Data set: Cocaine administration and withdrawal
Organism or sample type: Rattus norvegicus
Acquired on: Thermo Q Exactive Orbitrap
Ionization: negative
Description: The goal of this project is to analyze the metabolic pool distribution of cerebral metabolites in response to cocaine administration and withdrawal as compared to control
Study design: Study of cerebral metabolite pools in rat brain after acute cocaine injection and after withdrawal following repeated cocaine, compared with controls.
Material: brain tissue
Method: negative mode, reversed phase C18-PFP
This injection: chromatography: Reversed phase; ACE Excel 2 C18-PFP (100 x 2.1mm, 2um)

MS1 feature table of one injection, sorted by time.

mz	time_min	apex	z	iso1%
273.0	0.68	1.3e4	-	-
765.9	0.68	1.3e4	-	-
562.9	0.69	4.7e4	-	-
379.0	0.69	4.4e4	-	-
692.8	0.69	4.3e4	-	-
578.9	0.69	3.9e4	-	-
205.1	0.69	3.6e4	-	-
540.0	0.69	3.4e4	-	-
920.6	0.69	3.4e4	-	-
568.9	0.69	3.4e4	-	-
189.1	0.69	3.4e4	-	-
155.1	0.69	3.0e4	-	-
737.0	0.69	2.5e4	-	-
584.9	0.69	2.4e4	-	-
866.7	0.69	2.0e4	-	-
709.7	0.69	2.0e4	-	-
742.8	0.69	9.4e3	-	-
714.7	0.70	5.0e4	1	30
524.8	0.70	5.0e4	-	-
888.9	0.70	4.6e4	-	-
670.7	0.70	4.5e4	1	51
547.1	0.70	3.8e4	1	38
904.7	0.70	3.1e4	-	-
579.1	0.70	2.7e4	-	-
698.7	0.70	2.4e4	1	41
746.7	0.70	2.0e4	-	-
552.9	0.70	2.0e4	-	-
546.9	0.70	4.7e4	1	31
882.7	0.70	3.1e4	-	-
844.2	0.70	2.9e4	-	-
873.0	0.70	2.6e4	1	46
677.3	0.70	2.2e4	-	-
669.3	0.70	1.4e4	-	-
517.4	0.70	6.5e3	-	-
220.1	0.70	5.6e3	-	-
322.0	0.71	3.5e4	-	-
876.9	0.71	1.4e4	1	40
895.0	0.71	1.2e4	-	-
156.2	0.71	8.6e3	-	-
528.2	0.71	8.3e3	-	-
